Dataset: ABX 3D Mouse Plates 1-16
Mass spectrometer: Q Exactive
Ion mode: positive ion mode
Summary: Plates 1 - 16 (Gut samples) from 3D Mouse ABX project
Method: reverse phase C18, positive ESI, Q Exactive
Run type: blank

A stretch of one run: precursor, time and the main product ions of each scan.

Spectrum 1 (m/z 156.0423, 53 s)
strong (>30%): 72.9375 113.9638 156.0423
medium (5-30%): 74.0968 90.9477 130.0632 131.9745 132.9589
weak (<5%): 53.9395 74.9376 96.9377 102.9479 114.9477 114.9649 115.9634 126.9555 132.9745 133.9496 137.9635 148.0264

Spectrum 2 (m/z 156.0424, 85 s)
strong (>30%): 72.9374 113.9638 131.9744 156.0423
medium (5-30%): 74.0967 90.9477 130.0633 132.9587
weak (<5%): 53.9395 73.9379 108.9585 115.9640 132.9758 144.9668

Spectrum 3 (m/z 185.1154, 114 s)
strong (>30%): 84.9599 185.1152
medium (5-30%): 125.0596 153.0556

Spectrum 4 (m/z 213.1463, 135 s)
strong (>30%): 148.9691 149.9404 213.1453
medium (5-30%): 88.0759 90.9032 121.9577 129.0483 130.9584 131.9297 145.0432
weak (<5%): 171.1880 197.1117 208.8831

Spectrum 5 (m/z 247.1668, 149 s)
strong (>30%): 124.0871 208.8833 226.8938
medium (5-30%): 236.8786
weak (<5%): 180.8884 197.8909 227.8957

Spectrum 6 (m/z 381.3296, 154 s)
strong (>30%): 381.3300
medium (5-30%): 129.0482 145.0428 154.1099 174.0324 214.7741 219.2637 303.9229 342.8864

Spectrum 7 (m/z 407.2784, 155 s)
strong (>30%): 169.0259 407.2779
medium (5-30%): 70.0702 113.0000 155.0981 184.0734 326.2470 349.7215

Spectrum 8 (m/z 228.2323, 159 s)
strong (>30%): 228.2327
weak (<5%): 57.0705 58.9753 92.8592 124.8510 211.1263

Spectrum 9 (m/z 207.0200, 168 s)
strong (>30%): 115.9642 133.9748
medium (5-30%): 116.9725 165.1140 165.9918 184.0014
weak (<5%): 113.9639 148.0869 156.9912 166.0978

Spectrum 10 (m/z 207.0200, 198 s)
strong (>30%): 115.9642 133.9747
medium (5-30%): 116.9721 165.1143 184.0020
weak (<5%): 148.0871 165.9913 166.0980

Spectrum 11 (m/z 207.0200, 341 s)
strong (>30%): 115.9641 133.9748
medium (5-30%): 156.9910 165.1138 165.9914 166.0977 184.0019
weak (<5%): 116.9720 124.0867 148.0872

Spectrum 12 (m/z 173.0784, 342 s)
strong (>30%): 173.0789
weak (<5%): 71.9974 123.1015 148.9769

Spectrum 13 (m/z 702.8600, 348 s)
strong (>30%): 90.9767 158.9643 226.9518
medium (5-30%): 184.0737 362.9272
weak (<5%): 294.9394

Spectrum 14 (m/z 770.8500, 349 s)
strong (>30%): 90.9769 158.9643 226.9518
medium (5-30%): 362.9275
weak (<5%): 91.9298

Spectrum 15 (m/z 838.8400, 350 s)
strong (>30%): 90.9767 158.9643 226.9517
medium (5-30%): 362.9256 430.9157
weak (<5%): 693.1326

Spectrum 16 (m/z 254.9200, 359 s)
strong (>30%): 51.9406 90.9478 208.8836 231.8995
medium (5-30%): 72.9375 113.9637 117.9593 118.9427 131.9744 136.9534 164.9484 191.8812 200.8823 203.8817 207.8760 209.8916 213.8885 218.8692 225.8869 226.8938 235.8710 246.8882

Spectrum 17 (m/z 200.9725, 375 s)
strong (>30%): 115.9792 128.9509 131.9746 146.9616 149.9848 155.9747 159.9699 177.9566
medium (5-30%): 55.9348 72.9375 84.9598 102.9481 107.9509 116.9747 132.9598 132.9693 133.9900 135.9458 156.9824 158.9621 177.9799 200.9728

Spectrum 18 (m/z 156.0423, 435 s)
strong (>30%): 72.9375 113.9639 131.9744 156.0424
medium (5-30%): 53.9395 74.0967 90.9478 115.9642 126.9555 130.0630 132.9586
weak (<5%): 74.9376 96.9378 102.9483 108.9589 114.9485 118.9432 119.9513 126.9723 141.9597 144.9662 150.9684

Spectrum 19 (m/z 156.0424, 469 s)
strong (>30%): 72.9375 113.9639 131.9746 156.0425
medium (5-30%): 74.0968 90.9478 108.9585 115.9642 130.0631 132.9594
weak (<5%): 53.9395 73.9381 96.9377 102.9484 114.9485 114.9654 141.9599

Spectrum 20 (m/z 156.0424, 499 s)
strong (>30%): 72.9375 113.9639 131.9747 156.0424
medium (5-30%): 74.0969 90.9479 130.0636 132.9588
weak (<5%): 53.9397 96.9377 108.9584 114.9479 144.9659 149.9847

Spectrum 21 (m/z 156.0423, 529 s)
strong (>30%): 72.9374 113.9638 156.0423
medium (5-30%): 74.0968 90.9477 130.0629 131.9743
weak (<5%): 53.9395 108.9586 115.9637 132.9592 132.9778 144.9654

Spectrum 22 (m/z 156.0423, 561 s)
strong (>30%): 72.9375 113.9638 131.9744 156.0422
medium (5-30%): 74.0968 90.9477 130.0630
weak (<5%): 73.9381 96.9377 108.9585 132.9588

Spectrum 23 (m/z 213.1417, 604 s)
strong (>30%): 145.0430 213.1420
medium (5-30%): 129.0480 131.0272 179.1001 195.1314 197.1107
weak (<5%): 147.0219

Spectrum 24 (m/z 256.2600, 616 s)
strong (>30%): 90.9477 256.2635
medium (5-30%): 88.0761 118.9433 136.9535 140.0682 164.9476 174.1148 195.8955 198.1215 202.8797 230.8756 248.8864
weak (<5%): 56.9477

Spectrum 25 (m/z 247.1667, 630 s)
strong (>30%): 124.0870 208.8830 226.8938
medium (5-30%): 180.8888 236.8781

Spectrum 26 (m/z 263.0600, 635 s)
strong (>30%): 191.0367 217.0533 235.0630
medium (5-30%): 90.9478 95.0856 116.9635 147.0104 165.0207 189.0223 245.1717
weak (<5%): 67.0546 94.0339 119.0858 132.9592

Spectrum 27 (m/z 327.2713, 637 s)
strong (>30%): 95.0160
medium (5-30%): 77.0056
weak (<5%): 89.0599 97.1015 113.0266 236.1074

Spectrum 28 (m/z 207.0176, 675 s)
strong (>30%): 115.9642 133.9748
medium (5-30%): 116.9719 165.1139 165.9905 184.0016

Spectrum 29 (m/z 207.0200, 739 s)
strong (>30%): 115.9643 133.9749
medium (5-30%): 165.9910 184.0020
weak (<5%): 116.9721 126.9942 165.1139

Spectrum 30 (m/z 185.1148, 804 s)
strong (>30%): 121.9663 185.1145
medium (5-30%): 62.9294 90.9483 112.9811 117.9799

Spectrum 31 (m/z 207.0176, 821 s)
strong (>30%): 115.9642 133.9749
medium (5-30%): 165.1139 184.0021
weak (<5%): 148.0877 165.9911

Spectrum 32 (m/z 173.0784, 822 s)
strong (>30%): 173.0789
weak (<5%): 70.0041 91.9269 145.1149

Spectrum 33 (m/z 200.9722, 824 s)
strong (>30%): 72.9728 160.0871 178.0038

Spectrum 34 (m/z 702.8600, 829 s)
strong (>30%): 90.9767 158.9643 226.9518
medium (5-30%): 184.0738 362.9264
weak (<5%): 294.9389

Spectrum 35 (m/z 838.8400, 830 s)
strong (>30%): 90.9767 158.9643 226.9519
medium (5-30%): 294.9358 362.9287 430.9141
weak (<5%): 477.5442 577.5576 598.9042

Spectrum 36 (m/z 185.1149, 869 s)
strong (>30%): 84.9598 185.1153
medium (5-30%): 102.9702 113.9639 117.9803 180.8879
weak (<5%): 56.0491 75.0456 90.9473 110.0914 110.8881 115.9649 134.9579 162.0071

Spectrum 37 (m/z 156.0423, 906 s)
strong (>30%): 72.9374 113.9638 131.9744 156.0423
medium (5-30%): 74.0967 90.9477 108.9584 115.9637 130.0631 132.9581
weak (<5%): 53.9396 83.9300 96.9377 102.9482 114.9486 114.9651 126.9560 133.9743 137.9648 140.9518 141.9591 144.9664

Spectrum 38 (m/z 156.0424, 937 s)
strong (>30%): 72.9375 113.9638 131.9743 156.0423
medium (5-30%): 74.0967 90.9478 130.0632 132.9588
weak (<5%): 53.9396 96.9381 108.9585 114.9486 114.9673 115.9639 132.9752 144.9663
